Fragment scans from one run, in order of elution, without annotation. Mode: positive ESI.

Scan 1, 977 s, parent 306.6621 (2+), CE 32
57.070 : 44
73.065 : 46
102.985 : 42
120.996 : 81
202.872 : 80
203.874 : 85
218.865 : 60
219.868 : 94
220.882 : 100
221.885 : 95
222.883 : 44
240.101 : 47
291.965 : 47
314.033 : 43

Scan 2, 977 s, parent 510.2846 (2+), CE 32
213.950 : 23
215.957 : 43
216.954 : 15
269.977 : 18
271.983 : 100
272.983 : 18
306.903 : 9
341.305 : 86
342.307 : 19
362.932 : 8
536.238 : 9
537.245 : 9
538.247 : 52
539.240 : 23

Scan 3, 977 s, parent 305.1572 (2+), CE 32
67.935 : 6
201.866 : 11
202.873 : 29
203.880 : 7
216.892 : 6
218.868 : 32
219.874 : 8
220.884 : 39
221.886 : 4
234.899 : 6
242.905 : 7
290.962 : 15
305.159 : 100
308.973 : 18

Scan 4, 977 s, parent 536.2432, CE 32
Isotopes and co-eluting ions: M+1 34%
170.914 : 3
195.946 : 26
208.932 : 4
211.941 : 4
212.960 : 4
213.956 : 100
226.941 : 9
251.972 : 9
269.982 : 61
480.221 : 4
493.209 : 2
536.239 : 25

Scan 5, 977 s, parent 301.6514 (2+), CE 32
57.070 : 22
71.086 : 23
81.070 : 12
83.085 : 10
85.101 : 15
95.086 : 22
97.101 : 14
109.101 : 17
213.942 : 36
215.957 : 54
216.955 : 36
267.265 : 12
271.983 : 100
272.982 : 26

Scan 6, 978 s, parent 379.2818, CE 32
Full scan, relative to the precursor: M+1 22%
86.095 : 1
113.960 : 1
165.818 : 1
342.947 : 1
347.179 : 1
379.282 : 100

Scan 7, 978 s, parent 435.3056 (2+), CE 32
86.097 : 14
104.107 : 3
125.000 : 4
184.074 : 100
185.078 : 4
195.069 : 3
256.002 : 9
259.001 : 3
264.268 : 29
265.270 : 6
425.802 : 34
426.302 : 14
426.800 : 21
668.528 : 3

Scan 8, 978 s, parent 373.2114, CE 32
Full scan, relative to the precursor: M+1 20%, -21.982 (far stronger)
57.070 : 1
80.948 : 1
261.194 : 1
283.263 : 11
284.264 : 4
373.210 : 100

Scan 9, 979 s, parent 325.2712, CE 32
67.935 : 3
80.948 : 4
84.938 : 3
202.873 : 14
203.878 : 3
218.868 : 8
219.875 : 3
220.884 : 14
278.941 : 6
290.963 : 9
296.954 : 13
308.973 : 9
314.964 : 8
325.272 : 100

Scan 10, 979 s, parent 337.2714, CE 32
67.935 : 21
201.865 : 26
202.872 : 74
203.880 : 18
208.883 : 16
218.868 : 100
219.874 : 23
220.884 : 82
230.867 : 17
242.905 : 18
258.863 : 16
290.966 : 64
308.903 : 18
308.976 : 65

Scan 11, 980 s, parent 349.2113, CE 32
76.078 : 12
80.948 : 12
81.070 : 13
139.017 : 17
200.876 : 24
216.873 : 23
218.893 : 27
272.982 : 100
302.947 : 22
320.954 : 49

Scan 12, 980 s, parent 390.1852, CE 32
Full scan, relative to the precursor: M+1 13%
72.937 : 73
80.948 : 100
82.944 : 66
162.918 : 63
358.158 : 67

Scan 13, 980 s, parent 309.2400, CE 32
72.937 : 39
84.938 : 12
190.872 : 46
191.881 : 18
206.870 : 30
207.874 : 11
208.883 : 100
218.871 : 12
221.154 : 15
224.878 : 18
236.880 : 17
262.893 : 31
264.909 : 13
294.961 : 36

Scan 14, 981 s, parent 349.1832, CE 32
73.045 : 1
80.947 : 1
129.892 : 1
139.015 : 3
200.879 : 2
216.875 : 2
218.888 : 3
272.983 : 10
302.779 : 2
302.944 : 2
320.955 : 4
349.182 : 100

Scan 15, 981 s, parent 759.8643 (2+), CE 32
184.073 : 21
291.807 : 8
405.872 : 12
435.920 : 10
439.915 : 33
453.929 : 11
584.913 : 9
596.899 : 18
597.894 : 8
598.891 : 100
599.893 : 33
600.887 : 7
757.867 : 20
920.848 : 9

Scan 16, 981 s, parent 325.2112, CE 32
67.935 : 20
80.948 : 33
83.930 : 18
84.938 : 20
201.866 : 21
202.873 : 100
203.879 : 19
218.867 : 59
220.884 : 100
278.946 : 42
290.963 : 50
296.953 : 81
308.971 : 58
314.962 : 49

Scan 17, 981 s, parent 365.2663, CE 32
61.966 : 4
80.949 : 6
138.055 : 6
200.861 : 7
202.874 : 30
203.874 : 6
218.868 : 58
219.874 : 9
220.883 : 23
318.920 : 22
333.174 : 11
334.172 : 5
336.931 : 100
337.933 : 18

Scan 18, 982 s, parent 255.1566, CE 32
76.933 : 16
80.948 : 100
84.960 : 35
87.081 : 23
166.947 : 19
186.935 : 22
196.957 : 38
211.029 : 13
213.008 : 15
222.999 : 17
223.095 : 14
227.023 : 35
241.042 : 59
241.088 : 12

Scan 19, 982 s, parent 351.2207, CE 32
201.865 : 14
202.873 : 67
203.878 : 14
216.890 : 12
218.868 : 72
219.875 : 13
220.884 : 68
274.979 : 12
304.942 : 69
319.196 : 29
322.955 : 100
336.965 : 12
337.204 : 11
340.963 : 11

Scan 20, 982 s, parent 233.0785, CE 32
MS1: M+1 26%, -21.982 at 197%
84.961 : 22
104.963 : 37
106.959 : 69
124.970 : 70
144.075 : 43
144.101 : 41
173.049 : 74
188.002 : 24
189.014 : 24
191.058 : 29
201.011 : 44
201.044 : 83
205.008 : 28
219.025 : 100

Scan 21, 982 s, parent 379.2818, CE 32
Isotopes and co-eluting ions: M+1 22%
379.282 : 100

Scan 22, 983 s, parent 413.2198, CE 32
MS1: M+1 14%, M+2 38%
131.001 : 10
166.984 : 12
167.035 : 8
181.052 : 10
189.007 : 8
195.067 : 8
231.015 : 20
245.032 : 35
259.047 : 28
273.064 : 12
287.079 : 9
301.153 : 9
411.203 : 8
413.214 : 100

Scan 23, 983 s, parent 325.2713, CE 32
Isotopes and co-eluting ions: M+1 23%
67.935 : 2
80.948 : 2
84.938 : 2
202.873 : 7
203.879 : 1
218.869 : 4
219.873 : 2
220.884 : 7
278.944 : 2
290.963 : 4
296.953 : 6
308.972 : 4
314.964 : 4
325.272 : 100

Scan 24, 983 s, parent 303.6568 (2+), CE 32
57.070 : 28
86.096 : 26
89.059 : 24
104.107 : 31
107.070 : 22
184.073 : 29
200.882 : 37
216.875 : 41
218.890 : 57
240.100 : 100
257.841 : 33
274.856 : 25
275.854 : 42
288.969 : 21

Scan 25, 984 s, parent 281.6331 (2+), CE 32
57.070 : 18
80.948 : 17
83.086 : 15
95.085 : 14
165.091 : 19
180.888 : 23
208.883 : 23
213.956 : 37
226.891 : 16
226.938 : 17
250.178 : 100
269.987 : 19
299.061 : 31
501.208 : 16

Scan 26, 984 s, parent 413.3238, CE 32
131.000 : 22
143.000 : 15
145.015 : 19
181.054 : 19
189.011 : 22
195.067 : 21
205.000 : 15
223.099 : 15
231.016 : 55
245.032 : 100
259.048 : 44
273.066 : 16
287.077 : 23
301.146 : 47

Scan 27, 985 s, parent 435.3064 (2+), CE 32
86.097 : 13
89.060 : 5
125.000 : 5
181.054 : 3
184.074 : 100
185.077 : 4
256.001 : 10
259.001 : 4
264.268 : 27
265.273 : 5
425.802 : 34
426.301 : 13
426.801 : 19
668.521 : 4

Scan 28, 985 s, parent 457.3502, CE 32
50.813 : 2
50.819 : 1
80.948 : 1
337.188 : 1
457.350 : 100

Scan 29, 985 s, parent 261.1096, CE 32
187.031 : 24
202.871 : 37
217.040 : 58
218.868 : 28
220.880 : 100
247.049 : 73

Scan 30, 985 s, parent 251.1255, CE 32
57.935 : 8
59.050 : 8
98.984 : 100
99.081 : 28
143.002 : 13
149.024 : 15
158.995 : 15
161.011 : 52
170.998 : 12
173.011 : 83
174.991 : 10
217.749 : 9
219.018 : 37

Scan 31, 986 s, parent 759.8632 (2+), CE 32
184.074 : 40
291.805 : 9
397.906 : 9
405.876 : 10
435.923 : 12
439.915 : 35
453.928 : 12
584.906 : 9
596.894 : 9
598.891 : 100
599.892 : 34
600.893 : 11
757.866 : 23
920.839 : 9

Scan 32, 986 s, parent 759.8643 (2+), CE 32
184.074 : 24
405.871 : 11
435.921 : 10
439.915 : 32
453.929 : 12
584.897 : 9
596.895 : 18
597.905 : 9
598.891 : 100
599.894 : 33
600.892 : 9
612.893 : 8
757.864 : 23
920.834 : 10

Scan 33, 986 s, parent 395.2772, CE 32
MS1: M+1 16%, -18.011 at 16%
60.956 : 3
80.948 : 7
169.896 : 3
218.868 : 3
294.957 : 3
395.283 : 100

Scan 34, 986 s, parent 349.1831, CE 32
80.948 : 3
139.015 : 2
196.980 : 1
200.879 : 2
216.873 : 3
218.888 : 3
272.980 : 8
302.946 : 3
320.956 : 4
349.182 : 100

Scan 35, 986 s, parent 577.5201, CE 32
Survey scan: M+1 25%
55.055 : 9
57.070 : 26
67.054 : 12
69.070 : 19
71.086 : 18
80.948 : 12
81.070 : 25
83.085 : 17
85.101 : 13
95.085 : 35
97.101 : 13
109.102 : 21
121.102 : 10
577.526 : 100

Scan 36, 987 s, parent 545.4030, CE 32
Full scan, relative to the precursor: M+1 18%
75.919 : 5
80.948 : 15
281.947 : 5
545.408 : 100

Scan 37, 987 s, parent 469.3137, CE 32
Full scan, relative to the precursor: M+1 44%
80.948 : 41
152.872 : 12
171.009 : 18
184.951 : 100
203.883 : 15
437.194 : 17
455.880 : 13

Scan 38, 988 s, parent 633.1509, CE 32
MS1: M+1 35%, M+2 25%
80.948 : 10
97.101 : 8
135.115 : 9
207.998 : 8
264.268 : 26
419.169 : 9
425.397 : 10
545.359 : 13
633.147 : 100

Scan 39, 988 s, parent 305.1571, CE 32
51.940 : 6
67.935 : 9
201.865 : 10
202.873 : 26
203.880 : 8
216.890 : 4
218.868 : 32
219.874 : 12
220.884 : 40
221.884 : 4
234.900 : 6
242.907 : 5
290.963 : 11
305.158 : 100

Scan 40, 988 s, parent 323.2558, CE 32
72.937 : 31
84.938 : 21
190.873 : 44
191.880 : 14
206.868 : 26
208.883 : 100
209.888 : 14
218.863 : 15
220.884 : 16
224.879 : 16
248.880 : 12
290.924 : 19
308.935 : 74
323.257 : 14

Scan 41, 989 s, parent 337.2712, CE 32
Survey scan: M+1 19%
67.935 : 1
201.865 : 1
202.873 : 3
218.867 : 4
219.872 : 1
220.884 : 3
230.868 : 1
242.906 : 1
258.861 : 1
290.965 : 2
308.901 : 1
308.972 : 3
322.922 : 1
337.271 : 100

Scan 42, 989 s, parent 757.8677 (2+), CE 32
405.867 : 19
435.925 : 18
437.917 : 13
439.913 : 35
449.248 : 17
584.900 : 14
594.900 : 27
596.901 : 30
598.891 : 100
599.892 : 25
612.906 : 31
757.864 : 73
916.843 : 34
917.841 : 18

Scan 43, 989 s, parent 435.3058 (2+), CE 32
80.948 : 4
86.096 : 13
125.001 : 6
184.037 : 6
184.073 : 100
237.081 : 7
238.079 : 7
256.005 : 10
259.000 : 5
264.267 : 28
265.270 : 5
425.802 : 33
426.301 : 13
426.799 : 20

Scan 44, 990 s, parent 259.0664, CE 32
80.948 : 11
82.945 : 8
167.019 : 13
183.014 : 6
185.030 : 33
197.028 : 16
201.025 : 7
201.865 : 5
213.023 : 5
215.040 : 98
218.866 : 13
219.877 : 8
227.048 : 11
245.051 : 100

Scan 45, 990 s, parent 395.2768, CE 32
80.948 : 34
101.908 : 11
302.778 : 22
395.281 : 100

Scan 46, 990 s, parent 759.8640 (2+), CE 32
184.073 : 29
405.871 : 11
435.923 : 9
437.918 : 7
439.915 : 35
453.928 : 13
584.907 : 8
596.896 : 17
597.904 : 9
598.891 : 100
599.891 : 33
600.896 : 8
757.867 : 22
920.840 : 11

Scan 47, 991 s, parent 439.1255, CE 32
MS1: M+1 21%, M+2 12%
80.948 : 8
86.095 : 5
184.073 : 57
280.139 : 6
293.145 : 5
294.157 : 6
397.244 : 5
413.800 : 14
414.289 : 4
439.120 : 100

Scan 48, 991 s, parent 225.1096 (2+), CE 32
109.102 : 13
146.968 : 21
160.985 : 12
164.974 : 15
178.997 : 13
180.960 : 35
183.014 : 12
193.085 : 14
193.123 : 9
196.957 : 20
197.012 : 10
210.971 : 42
225.111 : 100
227.040 : 59

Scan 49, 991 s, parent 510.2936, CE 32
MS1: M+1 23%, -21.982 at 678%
80.948 : 9
124.938 : 25
167.980 : 68
254.248 : 5
302.801 : 8
449.241 : 100
510.291 : 78

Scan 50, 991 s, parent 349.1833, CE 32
80.948 : 2
139.016 : 3
196.972 : 1
200.878 : 3
216.874 : 2
218.890 : 3
272.980 : 10
294.683 : 1
302.948 : 3
320.955 : 4
349.183 : 100

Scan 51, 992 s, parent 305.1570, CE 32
51.940 : 6
67.935 : 11
201.866 : 12
202.874 : 30
203.879 : 9
216.891 : 5
218.868 : 34
219.875 : 13
220.884 : 49
221.886 : 4
234.899 : 7
242.906 : 6
290.962 : 12
305.159 : 100

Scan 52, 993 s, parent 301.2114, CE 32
80.948 : 1
142.093 : 1
175.861 : 1
189.008 : 1
199.880 : 1
201.897 : 1
212.138 : 1
216.892 : 1
217.892 : 1
220.884 : 1
240.232 : 1
245.081 : 1
287.109 : 1
301.212 : 100

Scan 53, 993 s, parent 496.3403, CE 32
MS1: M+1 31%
80.948 : 37
82.945 : 18
86.097 : 26
104.107 : 53
184.073 : 74
297.797 : 25
301.790 : 23
303.807 : 19
312.260 : 16
355.322 : 42
419.859 : 23
453.892 : 100
454.894 : 25
467.903 : 29

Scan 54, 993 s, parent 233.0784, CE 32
72.045 : 47
80.948 : 55
104.964 : 70
106.960 : 100
124.971 : 93
144.075 : 67
173.050 : 55
187.999 : 55
201.013 : 71
201.079 : 44
219.028 : 87

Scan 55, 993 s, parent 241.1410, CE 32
80.948 : 16
99.081 : 53
105.034 : 100
131.001 : 10
174.992 : 15
182.963 : 10
185.013 : 13
189.007 : 18
194.973 : 11
208.988 : 48
209.078 : 11
209.117 : 25
212.978 : 19
226.996 : 36

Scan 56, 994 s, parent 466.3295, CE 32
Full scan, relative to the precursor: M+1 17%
80.948 : 8
84.081 : 10
155.011 : 5
215.165 : 3
294.315 : 100
312.327 : 42
351.232 : 3
392.293 : 7
413.113 : 4
448.321 : 28
466.324 : 64

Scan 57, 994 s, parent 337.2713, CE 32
67.935 : 15
201.863 : 28
202.874 : 79
203.880 : 18
216.887 : 17
218.868 : 100
219.872 : 28
220.884 : 78
242.908 : 21
258.863 : 21
272.951 : 15
290.965 : 72
308.902 : 25
308.972 : 76

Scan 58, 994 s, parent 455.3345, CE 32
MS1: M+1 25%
50.589 : 3
50.595 : 1
455.334 : 100

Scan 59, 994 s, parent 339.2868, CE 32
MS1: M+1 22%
69.070 : 1
202.873 : 2
203.878 : 1
218.868 : 1
220.884 : 3
292.924 : 1
304.941 : 2
310.931 : 3
322.951 : 2
328.941 : 1
335.170 : 1
337.181 : 1
339.287 : 100

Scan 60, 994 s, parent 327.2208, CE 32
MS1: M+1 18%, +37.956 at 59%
80.948 : 20
82.945 : 4
89.060 : 3
98.984 : 100
100.942 : 3
133.085 : 4
174.992 : 25
204.874 : 4
222.883 : 3
251.001 : 5
295.130 : 6
295.195 : 27
298.953 : 5
313.205 : 67

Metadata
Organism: Homo sapiens
Mass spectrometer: Thermo Q Exactive HF-X Orbitrap
Preparation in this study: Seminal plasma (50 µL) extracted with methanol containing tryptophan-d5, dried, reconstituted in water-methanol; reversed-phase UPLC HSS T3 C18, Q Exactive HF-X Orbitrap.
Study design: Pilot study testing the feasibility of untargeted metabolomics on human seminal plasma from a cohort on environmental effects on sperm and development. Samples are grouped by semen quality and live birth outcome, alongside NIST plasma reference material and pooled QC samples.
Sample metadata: clinical group: low semen quality; birth outcome: Live birth; material: seminal plasma; seminal quality: LSQ
Dataset: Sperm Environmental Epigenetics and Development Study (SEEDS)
